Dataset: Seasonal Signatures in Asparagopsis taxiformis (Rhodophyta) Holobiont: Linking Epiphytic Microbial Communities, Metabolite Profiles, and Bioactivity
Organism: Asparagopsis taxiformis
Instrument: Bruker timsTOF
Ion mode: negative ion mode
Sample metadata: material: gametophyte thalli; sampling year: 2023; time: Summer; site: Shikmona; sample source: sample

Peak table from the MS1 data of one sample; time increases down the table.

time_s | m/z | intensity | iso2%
13 | 255.2331 | 1.7e3 | -
20 | 174.9924 | 1.7e3 | -
23 | 162.9599 | 1.6e3 | -
28 | 298.8041 | 4.1e3 | -
30 | 146.9065 | 4.4e3 | -
30 | 148.9044 | 4.2e3 | -
30 | 428.6320 | 3.5e3 | -
32 | 186.8607 | 4.3e3 | -
32 | 296.9614 | 4.3e3 | -
32 | 298.9594 | 4.0e3 | -
32 | 538.5338 | 3.9e3 | -
32 | 306.8004 | 2.3e3 | -
33 | 350.7350 | 4.3e3 | -
33 | 356.7412 | 4.1e3 | -
33 | 181.0098 | 3.4e3 | -
33 | 101.0609 | 2.6e3 | -
33 | 304.7875 | 2.5e3 | -
35 | 409.9484 | 3.4e3 | -
37 | 157.0357 | 4.3e3 | -
37 | 240.9644 | 3.9e3 | -
37 | 187.0100 | 3.4e3 | -
37 | 255.2332 | 1.9e3 | -
37 | 312.8231 | 1.5e3 | -
37 | 178.9855 | 1.4e3 | -
39 | 317.0043 | 4.4e3 | -
39 | 200.8381 | 4.3e3 | -
39 | 160.9771 | 3.7e3 | -
39 | 344.6737 | 2.7e3 | -
39 | 360.9769 | 2.7e3 | -
39 | 340.6778 | 2.3e3 | -
39 | 316.9505 | 2.1e3 | -
41 | 202.8360 | 2.4e3 | -
42 | 388.6632 | 4.6e3 | -
42 | 198.8401 | 2.4e3 | -
42 | 213.8510 | 2.0e3 | -
42 | 394.6566 | 1.4e3 | -
44 | 217.8471 | 2.4e3 | -
49 | 439.6475 | 3.5e3 | -
50 | 271.8442 | 2.4e3 | -
50 | 408.7760 | 1.5e3 | -
52 | 442.6426 | 2.4e3 | -
53 | 435.6525 | 2.1e3 | -
60 | 190.9188 | 1.7e3 | -
77 | 322.8613 | 1.4e3 | -
77 | 121.0296 | 1.3e3 | -
79 | 256.8908 | 2.4e3 | -
81 | 298.9010 | 1.4e3 | -
82 | 172.8430 | 1.3e3 | -
84 | 366.7923 | 1.5e3 | -
95 | 344.7410 | 1.3e3 | -
98 | 200.8732 | 1.4e3 | -
98 | 121.0293 | 1.1e3 | -
99 | 531.6295 | 3.3e3 | -
100 | 298.9015 | 1.2e3 | -
108 | 448.6438 | 3.5e3 | -
110 | 435.6527 | 1.3e3 | -
114 | 404.7248 | 2.6e3 | -
121 | 426.6937 | 2.1e3 | -
125 | 332.8171 | 1.3e3 | -
125 | 172.8433 | 1.2e3 | -
133 | 446.6404 | 3.5e3 | -
134 | 227.8307 | 1.9e3 | -
135 | 166.8976 | 2.6e3 | -
139 | 132.9819 | 1.3e3 | -
146 | 264.9265 | 1.2e3 | -
146 | 428.8271 | 1.1e3 | -
148 | 244.9319 | 3.4e3 | -
162 | 494.7991 | 1.2e3 | -
166 | 132.9820 | 1.5e3 | -
172 | 305.8753 | 1.4e3 | -
175 | 255.9021 | 1.6e3 | -
176 | 434.8438 | 1.2e3 | -
179 | 285.8788 | 1.4e3 | -
180 | 198.9540 | 1.5e3 | -
182 | 322.8631 | 2.2e3 | -
187 | 388.8345 | 2.2e3 | -
191 | 428.8270 | 1.6e3 | -
193 | 132.9820 | 1.5e3 | -
194 | 494.7992 | 1.0e3 | -
197 | 346.8471 | 1.3e3 | -
199 | 305.8759 | 1.3e3 | -
214 | 140.9781 | 1.2e3 | -
215 | 370.8905 | 1.5e3 | -
218 | 235.9053 | 2.3e3 | -
221 | 255.9018 | 1.3e3 | -
222 | 361.8666 | 1.4e3 | -
224 | 308.8838 | 1.9e3 | -
224 | 358.8585 | 1.3e3 | -
227 | 288.8874 | 3.8e3 | -
227 | 156.9432 | 3.4e3 | -
228 | 264.9258 | 2.2e3 | -
230 | 116.9507 | 1.8e3 | -
230 | 134.9234 | 1.2e3 | -
235 | 362.7345 | 3.7e3 | -
235 | 262.9078 | 1.9e3 | -
235 | 346.8469 | 1.4e3 | -
236 | 356.7406 | 4.1e3 | -
236 | 350.8708 | 1.5e3 | -
237 | 361.8665 | 1.4e3 | -
237 | 494.7984 | 1.2e3 | -
